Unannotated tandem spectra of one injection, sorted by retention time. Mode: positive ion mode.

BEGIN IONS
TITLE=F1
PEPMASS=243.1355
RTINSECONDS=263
243.1339 100
191.6363 10
115.9617 5
END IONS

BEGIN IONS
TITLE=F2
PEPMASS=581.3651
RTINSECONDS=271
581.3677 100
552.1478 12
578.4053 11
357.1548 10
242.1371 10
467.0016 9
199.0839 8
520.3015 8
230.1074 7
403.3149 7
246.8816 7
315.1950 7
442.9200 7
525.3342 7
243.8656 6
412.8616 6
519.2254 6
217.1408 6
245.0279 6
418.8240 6
440.8681 6
519.2646 6
254.0432 6
296.2556 6
367.1400 6
407.1355 6
469.2428 6
221.1463 5
END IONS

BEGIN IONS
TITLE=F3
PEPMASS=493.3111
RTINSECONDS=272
493.3114 100
208.1077 13
315.0722 13
175.1403 11
293.2306 11
344.9753 9
477.1701 9
188.0366 9
339.2342 8
455.3190 8
290.8015 8
395.2110 8
330.7885 7
417.2303 7
396.2832 7
249.1999 7
400.8751 6
467.2540 6
267.1584 6
393.9279 6
491.3201 6
455.3496 6
END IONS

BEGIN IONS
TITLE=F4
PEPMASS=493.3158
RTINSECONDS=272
493.3122 100
135.0047 12
297.1958 9
414.3542 7
491.3512 7
299.9383 7
479.1944 7
271.0103 6
317.2035 6
412.1931 6
397.2308 5
190.8953 5
273.1117 4
376.1768 4
422.8664 4
321.2147 4
428.3089 4
END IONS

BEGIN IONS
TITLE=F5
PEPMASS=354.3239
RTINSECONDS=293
331.3042 100
354.3228 44
77.0063 41
313.2868 38
129.0726 22
332.3149 19
149.1305 18
334.2554 17
349.3140 17
287.1477 15
227.1223 12
262.8533 12
275.0711 12
81.0712 12
143.0952 11
211.1808 11
289.1649 11
145.1036 10
107.0548 10
315.2242 10
283.2445 9
146.1093 9
284.2435 9
292.3200 9
125.0754 8
314.2970 8
352.0308 8
315.3034 7
END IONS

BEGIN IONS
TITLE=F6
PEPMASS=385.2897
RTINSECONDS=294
385.2918 100
327.0808 10
121.1018 9
153.1272 9
213.0860 7
239.8963 7
373.2326 6
251.9082 5
190.8440 4
317.1965 4
END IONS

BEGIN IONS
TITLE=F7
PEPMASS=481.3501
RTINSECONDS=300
481.3455 100
339.2478 33
479.3742 20
463.3362 16
478.3668 13
381.1779 13
133.1092 12
317.2664 12
398.0113 12
121.0699 11
479.3227 11
267.1237 10
239.2269 9
277.1408 9
309.2484 9
466.3517 9
275.2432 9
307.2628 9
333.2432 9
111.0808 9
300.2578 9
249.2202 8
319.2597 8
321.2083 8
465.3768 8
296.9988 8
467.3734 8
343.0932 7
END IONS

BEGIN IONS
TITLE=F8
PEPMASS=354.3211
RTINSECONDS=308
331.3002 100
147.0837 21
131.0882 14
303.2646 12
313.2988 11
329.1617 11
199.0203 10
101.0414 9
332.3093 9
93.0404 9
111.0613 9
141.1097 9
205.2087 9
215.0362 9
296.2825 9
331.1636 9
125.0826 8
139.1466 8
277.1425 8
314.2971 8
176.9864 8
140.1552 8
271.1059 8
312.1442 8
317.1789 8
198.2025 8
195.0700 7
75.0248 7
END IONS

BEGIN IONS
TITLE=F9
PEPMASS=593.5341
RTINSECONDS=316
593.5327 100
575.5196 32
323.2346 18
591.3585 15
402.7275 14
161.0168 13
133.0972 13
157.0800 12
246.2269 12
529.4400 12
384.2540 12
387.1881 11
590.3774 11
212.8583 11
578.5490 11
112.0828 11
591.4308 11
459.2582 10
575.3274 10
556.3603 10
95.0784 9
549.3118 9
203.0643 9
247.2484 9
337.1281 9
566.3217 9
257.2343 9
328.2640 9
END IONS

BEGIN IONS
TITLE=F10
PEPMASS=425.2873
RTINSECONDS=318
425.2893 100
149.0799 11
176.9809 10
205.1529 10
330.2264 9
423.1980 9
355.1861 9
245.2208 8
198.1348 8
300.1406 7
423.3297 6
300.2458 6
387.3279 6
376.8069 5
397.2786 5
413.2343 5
177.0450 5
405.7657 5
194.1308 4
END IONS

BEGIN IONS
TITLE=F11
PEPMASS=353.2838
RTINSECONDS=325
353.2835 100
331.3058 30
332.3097 17
77.0062 15
313.2925 15
83.0492 7
351.2769 7
147.0752 7
202.0845 7
85.1002 7
75.0259 7
312.1583 7
263.0960 6
131.0862 6
159.0336 6
184.9945 6
201.1214 6
213.1214 6
97.0993 6
98.9836 6
173.0063 5
111.0612 5
130.9773 5
333.3170 5
141.0452 5
295.2738 5
351.1829 4
127.0904 4
END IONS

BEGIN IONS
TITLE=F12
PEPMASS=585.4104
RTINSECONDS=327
361.2311 100
585.4131 61
362.2341 15
582.4007 7
583.3795 6
281.2512 5
327.2225 5
183.9575 5
325.2143 4
482.3667 4
159.0617 4
283.2618 4
567.3995 4
173.1136 3
361.1884 3
558.0118 3
567.4572 3
413.3501 3
391.1370 3
471.2919 3
568.4250 3
300.1213 3
582.8889 3
END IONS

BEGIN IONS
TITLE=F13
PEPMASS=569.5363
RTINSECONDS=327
569.5336 100
310.3268 10
317.2488 9
396.1765 8
536.3211 7
311.2924 7
549.4416 7
285.3027 6
551.5126 6
537.3616 6
87.0810 6
375.3557 5
109.1026 5
531.4349 5
311.3292 5
197.1579 5
219.2132 5
357.3521 5
375.3911 5
491.4506 5
550.4644 5
499.4393 5
312.3116 5
443.0025 5
510.3465 5
567.4138 5
567.3373 5
447.3411 4
END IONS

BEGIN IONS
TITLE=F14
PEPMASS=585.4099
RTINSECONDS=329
361.2315 100
585.4106 63
362.2353 23
339.2484 7
583.3933 6
END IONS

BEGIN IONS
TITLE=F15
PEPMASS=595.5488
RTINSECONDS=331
595.5455 100
391.1968 29
279.2283 19
593.4777 16
578.5350 14
577.5508 11
277.2201 10
559.4636 9
575.4542 9
373.1968 9
391.3567 8
577.5112 8
338.3363 8
592.4697 8
578.4451 8
197.1495 7
277.2675 7
312.9332 7
401.3406 7
405.3699 7
133.1021 7
271.0843 7
561.5001 7
417.3437 7
325.2215 6
137.1290 6
254.9332 6
145.1006 6
END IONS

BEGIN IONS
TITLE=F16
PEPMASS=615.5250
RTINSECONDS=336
337.2358 100
613.4454 86
299.2584 83
300.2605 45
612.4218 39
109.1006 38
558.1385 29
263.2348 27
281.2437 26
473.3416 24
580.4053 21
263.2068 20
282.2251 20
541.4730 20
197.1566 18
381.3007 18
577.3040 18
590.3533 18
181.0181 18
594.4936 18
245.2253 17
580.3784 17
282.2543 17
355.0693 17
538.1448 16
137.1356 16
274.2712 16
411.2924 16
END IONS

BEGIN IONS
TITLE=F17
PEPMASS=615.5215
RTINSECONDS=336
613.4400 100
299.2577 39
295.2360 36
179.1442 23
281.2474 21
339.2499 21
493.3243 21
533.5003 19
335.2100 18
309.9476 16
560.9972 16
137.1292 16
337.2342 16
189.1612 15
418.3479 15
585.2784 15
594.4879 15
263.2429 14
558.0118 14
175.1468 13
246.2265 13
280.2393 13
395.2090 13
577.3090 13
201.0577 12
234.9438 12
338.2221 12
217.0367 12
END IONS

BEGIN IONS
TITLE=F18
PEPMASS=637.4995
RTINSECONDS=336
637.5010 100
635.4836 22
633.4410 17
393.1899 16
635.4428 15
517.3359 14
355.2579 13
417.3765 11
283.2583 11
140.0633 10
342.7707 10
634.4673 10
630.4550 10
95.0866 9
360.2480 9
472.3403 9
634.4244 9
409.2195 9
423.1825 8
589.3756 8
619.4757 8
158.9641 8
179.1035 8
427.3179 7
247.2409 7
184.8878 6
303.8349 6
435.1793 6
END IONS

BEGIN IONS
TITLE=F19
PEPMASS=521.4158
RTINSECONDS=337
503.4135 100
505.4248 80
391.3549 33
405.3678 27
469.4013 23
249.1872 22
485.3889 20
518.3969 18
479.2540 18
519.4079 17
403.3636 17
504.4054 16
467.3907 15
341.2846 15
519.2676 14
471.3799 14
325.2808 14
307.2661 13
191.1802 13
237.1872 12
317.2791 12
346.9980 12
506.4257 12
223.1718 12
361.3033 11
389.3389 11
180.9154 11
265.2132 11
END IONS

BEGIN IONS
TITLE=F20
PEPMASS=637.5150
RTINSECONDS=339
634.4736 100
635.4859 94
218.0500 43
347.1601 38
408.2589 36
409.2953 35
635.2728 35
360.0499 34
280.8249 33
339.2583 31
471.3390 31
573.5247 31
576.3391 31
597.3768 31
599.3480 31
280.1743 30
323.2557 30
495.1534 30
571.4836 30
598.5103 30
602.5085 30
357.2015 28
521.2418 28
525.3577 28
584.9213 28
293.2215 27
519.3400 27
572.6287 27
END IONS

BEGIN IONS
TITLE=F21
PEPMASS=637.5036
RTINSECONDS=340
637.5009 100
635.4797 29
177.0957 13
596.9865 10
591.8808 10
389.2802 9
302.8206 8
379.1416 8
217.0402 8
335.1338 8
205.0214 8
340.2512 8
600.9828 8
81.0603 7
284.8167 7
260.0845 7
265.0956 7
274.2556 7
437.2086 7
634.4543 7
471.3471 6
241.0576 6
339.1860 6
162.9079 5
493.3469 5
547.1588 5
559.2831 5
356.1588 5
END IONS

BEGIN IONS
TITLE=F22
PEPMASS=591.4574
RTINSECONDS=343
591.4609 100
575.4671 35
589.4422 30
403.3558 24
588.5524 24
339.2528 23
557.4595 20
559.4706 17
391.3628 14
279.2320 14
577.4809 12
203.1285 11
589.5510 9
340.2587 9
233.2310 9
387.3228 8
405.3778 8
445.3909 8
539.4411 8
187.0031 7
578.4896 7
141.1317 6
421.3567 6
560.4992 6
389.3438 6
133.0863 6
211.0614 5
239.0613 5
END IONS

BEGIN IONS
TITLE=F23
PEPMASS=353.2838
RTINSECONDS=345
353.2820 100
331.3038 14
313.2843 7
272.8828 5
99.0628 4
164.9868 4
321.1358 4
243.2660 4
216.9140 3
113.0753 3
351.2137 3
287.8781 2
333.2986 2
137.8477 2
END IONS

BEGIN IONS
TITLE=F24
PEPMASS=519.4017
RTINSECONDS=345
519.4023 100
239.1611 71
517.3877 24
303.2287 15
240.1653 14
321.2454 10
237.1498 9
293.2115 9
377.2672 6
247.1651 4
301.2184 4
304.2336 3
189.1675 3
275.1958 2
504.4443 2
END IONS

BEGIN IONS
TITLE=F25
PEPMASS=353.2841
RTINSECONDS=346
331.2990 100
351.2459 83
182.0868 66
349.3054 66
321.3090 59
343.2450 47
147.0828 46
191.1393 46
301.2595 46
253.2420 44
293.1384 41
310.7009 39
256.8671 37
309.2025 37
END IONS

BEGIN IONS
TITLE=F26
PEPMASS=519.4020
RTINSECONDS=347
519.4035 100
239.1615 88
303.2301 27
240.1657 15
517.3868 8
304.2325 6
237.1470 4
321.2392 3
377.2674 3
END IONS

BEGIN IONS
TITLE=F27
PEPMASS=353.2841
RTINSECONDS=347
353.2826 100
331.3022 15
332.3051 10
351.2552 8
131.0878 8
95.0151 6
275.2706 5
351.1610 5
221.2244 5
147.0830 4
99.0603 4
313.3030 4
295.2848 3
END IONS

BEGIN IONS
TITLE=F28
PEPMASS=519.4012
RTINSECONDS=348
519.4012 100
239.1612 95
303.2271 17
240.1663 9
517.3823 4
237.1453 4
321.2358 3
END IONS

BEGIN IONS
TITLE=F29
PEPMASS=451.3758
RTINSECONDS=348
451.3754 100
449.3704 10
263.2467 6
209.1589 6
166.1251 5
279.2334 5
129.0868 5
434.3573 4
150.1329 4
268.2949 4
449.2027 4
429.8480 4
393.2773 4
359.2445 4
389.9132 4
448.9504 4
318.7937 3
364.8282 3
429.9460 3
449.3269 3
216.9268 3
END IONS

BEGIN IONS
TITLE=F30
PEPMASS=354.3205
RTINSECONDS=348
331.3042 100
354.3195 36
313.2887 27
314.3005 24
332.3069 21
117.0731 13
113.0779 13
95.0172 12
75.0262 12
135.0847 10
147.0815 9
85.1000 8
191.0698 8
295.2877 8
118.0710 8
90.0406 8
230.1419 8
158.9693 7
228.8310 7
228.1987 6
325.1016 6
229.0430 6
333.9933 6
101.0257 6
127.0947 6
315.0252 6
333.2863 6
187.0620 6
END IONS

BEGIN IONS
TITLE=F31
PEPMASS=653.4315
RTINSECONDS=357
391.1937 100
653.4340 47
373.1916 33
299.2583 22
392.2054 21
375.1834 21
371.1753 18
393.1874 13
395.1976 13
389.1982 12
317.2721 11
621.4382 10
338.3455 10
139.1099 9
261.2279 9
171.0474 9
599.2935 9
203.0625 8
291.0765 8
109.0578 8
287.0908 8
619.4235 8
320.0999 8
483.2397 8
611.4222 8
197.1552 7
400.7258 7
409.2176 7
END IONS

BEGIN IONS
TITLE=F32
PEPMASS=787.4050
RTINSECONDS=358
619.4896 100
620.4895 37
339.2514 17
621.4526 6
617.4821 6
623.3222 5
190.8973 4
621.5087 4
664.4341 4
342.7740 4
663.4952 4
402.7419 4
476.1733 4
287.3493 4
549.4503 4
163.1469 3
286.9032 3
589.3127 3
299.2022 3
302.8228 3
612.1993 3
618.7296 3
620.6252 3
463.3595 3
785.4915 3
723.3981 3
768.3982 3
END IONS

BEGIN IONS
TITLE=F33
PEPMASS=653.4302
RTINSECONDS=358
391.2002 100
653.4250 28
393.1946 25
392.2074 20
373.1808 18
389.1841 14
651.2136 10
170.9929 9
565.3968 7
307.1409 7
377.2348 6
297.2359 6
506.6766 6
285.0066 5
245.2223 5
285.0802 5
352.1682 5
485.3910 5
227.0933 5
366.9254 5
553.3988 5
375.1907 4
191.8972 4
203.0750 4
371.1851 4
394.1839 4
338.3431 4
479.2777 4
END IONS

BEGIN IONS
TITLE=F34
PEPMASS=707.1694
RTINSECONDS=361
707.1700 100
357.0649 15
225.0607 7
373.1022 6
649.4799 5
183.9614 5
359.0168 5
255.9777 5
649.3854 5
371.1031 4
607.3826 4
267.9901 4
356.0770 4
705.5143 4
361.0431 4
372.1207 4
666.3218 4
667.4870 4
211.0047 4
229.0112 4
263.1407 4
447.1324 4
667.3639 4
245.1547 4
285.0105 4
427.7470 4
690.1725 4
365.0496 3
END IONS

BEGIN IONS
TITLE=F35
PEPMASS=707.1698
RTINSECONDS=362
707.1680 100
373.0990 7
357.0696 5
430.0804 4
372.1070 3
356.0695 3
371.1017 3
447.1122 3
536.9336 2
281.0517 2
297.0592 2
227.0401 2
705.4814 2
268.2309 2
269.8611 2
621.2753 1
667.4343 1
375.0966 1
619.5233 1
225.0341 1
268.9902 1
283.8403 1
169.0565 1
355.0732 1
374.1003 1
583.1870 1
123.9452 1
167.0629 1
END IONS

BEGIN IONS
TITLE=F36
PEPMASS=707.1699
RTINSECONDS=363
707.1703 100
372.0995 8
355.0662 5
299.0800 4
356.0682 3
371.1035 3
447.1136 3
373.1001 3
297.0894 3
667.3159 3
359.0698 3
448.1195 2
225.0562 2
357.0663 2
374.1073 2
266.9684 2
298.0861 2
332.7563 2
361.2108 2
342.0179 2
683.4424 2
642.4871 2
268.9918 2
429.0851 2
432.9761 2
585.2722 2
704.2106 2
206.9063 2
END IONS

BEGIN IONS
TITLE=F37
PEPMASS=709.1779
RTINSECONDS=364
707.1671 100
675.4200 6
140.0752 6
431.0865 6
134.9663 5
645.4443 4
407.3084 4
288.1228 4
291.0977 4
343.1758 4
445.9758 3
474.6746 3
676.4498 3
706.6630 3
706.9819 3
81.9153 3
226.9505 3
546.6459 3
707.0752 3
281.8401 3
END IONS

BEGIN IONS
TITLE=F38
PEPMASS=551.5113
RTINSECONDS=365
296.2505 100
391.3255 61
299.3016 52
549.5424 49
335.9248 46
501.4638 45
265.2682 44
209.9143 42
282.2807 42
313.2812 39
209.2240 36
513.2233 36
535.5248 36
350.2382 35
224.8776 34
510.3163 34
543.1218 34
132.9627 32
237.0640 32
247.1646 32
443.3837 32
517.4711 32
518.4934 32
300.8127 31
343.8790 31
426.9596 31
167.1442 29
548.4750 29
END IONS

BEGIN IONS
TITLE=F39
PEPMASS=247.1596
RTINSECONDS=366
124.0870 100
189.1131 13
125.0850 9
148.0820 7
135.1177 5
165.1093 5
80.9467 5
135.9667 4
133.9777 4
226.9131 4
END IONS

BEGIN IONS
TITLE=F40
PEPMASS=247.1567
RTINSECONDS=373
124.0863 100
165.1148 29
125.0856 14
80.9455 10
181.8753 7
224.8601 7
242.8693 7
230.1040 6
125.9797 5
187.9784 5
118.9532 4
212.8779 4
231.1351 4
END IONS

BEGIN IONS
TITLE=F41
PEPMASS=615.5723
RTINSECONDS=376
615.5779 100
381.3091 12
612.9374 11
82.9472 11
589.9681 9
286.9921 9
614.0604 9
277.1311 9
317.2055 9
425.3194 9
245.2248 8
613.5532 8
192.1425 7
281.0565 7
322.2382 7
302.8050 6
331.1093 6
276.8746 6
195.0986 6
290.9191 6
559.5083 6
611.9157 6
198.8624 6
613.4088 6
386.6960 6
578.7775 6
597.1941 6
214.1605 5
END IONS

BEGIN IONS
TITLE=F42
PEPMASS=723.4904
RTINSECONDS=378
685.4334 100
686.4396 28
663.4553 20
664.4617 9
551.3199 6
687.4428 6
607.3862 6
608.3843 6
383.1344 5
495.2753 3
END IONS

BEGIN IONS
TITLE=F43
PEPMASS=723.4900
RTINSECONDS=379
685.4369 100
686.4381 40
663.4529 16
551.3347 12
664.4587 8
439.1994 8
607.3884 7
687.4578 5
495.2580 4
552.3396 3
END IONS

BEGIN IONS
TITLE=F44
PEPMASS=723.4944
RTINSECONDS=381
685.4354 100
686.4402 44
663.4545 14
664.4604 12
607.3868 8
439.2039 5
608.4040 4
495.2793 4
551.3284 3
END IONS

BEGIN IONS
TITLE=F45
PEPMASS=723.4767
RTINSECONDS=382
685.4385 100
686.4404 40
663.4601 16
607.3885 11
687.4411 8
664.4750 7
608.3986 5
721.5298 4
551.3215 4
552.3330 3
495.2639 3
END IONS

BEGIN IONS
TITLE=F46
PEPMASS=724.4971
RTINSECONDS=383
685.4342 100
686.4374 38
663.4564 13
607.3992 8
687.4382 8
551.3307 7
552.3300 4
608.3921 4
664.4661 4
END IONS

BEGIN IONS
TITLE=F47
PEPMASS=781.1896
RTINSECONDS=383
781.1869 100
371.0956 11
445.1161 10
446.1192 9
372.1015 8
373.0939 8
355.0683 6
281.0519 5
374.1035 4
430.0899 4
267.9969 4
429.0840 4
520.1543 3
504.1154 3
356.9596 3
431.0827 3
223.0652 3
299.0581 3
449.8134 3
742.2086 3
358.0625 3
448.1335 3
610.1408 3
140.0685 2
300.0575 2
356.0639 2
323.1697 2
168.0598 2
END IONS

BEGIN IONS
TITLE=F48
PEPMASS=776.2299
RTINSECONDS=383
355.0696 100
371.1033 44
223.0646 34
429.0944 28
281.0488 27
297.0831 21
341.0219 20
285.0111 19
445.1195 18
356.0710 16
225.0428 16
360.0329 16
372.0972 14
446.1225 13
224.0615 12
357.0820 12
299.0719 11
503.1055 10
359.9498 9
447.1172 9
373.1006 8
359.0645 8
610.9985 8
283.0455 7
119.1051 7
300.9798 7
332.9214 7
505.0986 7
END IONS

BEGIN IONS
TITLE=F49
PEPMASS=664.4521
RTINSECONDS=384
551.3290 100
495.2629 87
607.3886 74
608.3922 66
664.4555 57
439.2070 32
552.3467 32
496.2686 30
383.1393 28
327.0786 15
440.2088 14
661.6693 9
251.0479 8
526.2354 8
553.3340 7
496.2214 7
420.9256 7
324.9751 6
632.2861 6
244.8426 6
279.0898 6
494.8490 6
354.2162 6
441.2111 6
391.2967 5
643.4436 5
624.9869 5
272.9933 5
END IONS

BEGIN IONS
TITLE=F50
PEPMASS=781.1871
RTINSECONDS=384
781.1859 100
355.0674 18
372.0985 9
357.0814 7
223.0642 7
373.1027 6
224.0688 5
447.1055 5
297.0797 4
356.0703 4
299.0713 4
282.0492 4
506.1190 4
281.0388 4
505.1144 4
124.0828 4
421.7268 3
432.0867 3
371.1047 3
371.0299 3
360.1915 3
301.0611 3
634.4412 3
286.0096 3
521.1387 3
520.1431 3
534.6866 3
445.1478 2
END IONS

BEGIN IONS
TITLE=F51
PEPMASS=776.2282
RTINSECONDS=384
355.0668 100
371.1001 62
357.0670 42
429.0884 39
372.1044 36
356.0642 35
281.0474 34
430.0871 30
223.0648 29
503.1153 28
297.0836 28
299.0577 28
225.0392 27
445.1249 24
267.0000 23
374.0973 22
341.0172 21
342.0114 21
298.0869 20
447.1286 20
301.0579 18
373.0835 17
285.0104 16
505.0957 16
415.0384 15
359.0275 14
282.0568 13
300.0618 12
END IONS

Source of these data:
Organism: Homo sapiens
Mass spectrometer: maXis
Study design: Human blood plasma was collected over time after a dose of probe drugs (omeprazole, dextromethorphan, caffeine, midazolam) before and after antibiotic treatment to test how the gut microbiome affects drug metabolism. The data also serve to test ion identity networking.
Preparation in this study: Blood plasma untargeted LC-MS/MS on a maXis qTOF, positive mode.
This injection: clinical group: after antibiotics; time: 030 min after dosing; treatment: probe drugs (omeprazole, dextromethorphan, caffeine, midazolam); material: blood plasma; method: LC-MS/MS positive mode maXis
Project: INN - Drug Metabolism Blood
Tags: blood, human, mass spectrometry, metabolomics, untargeted, drug metabolism
Repository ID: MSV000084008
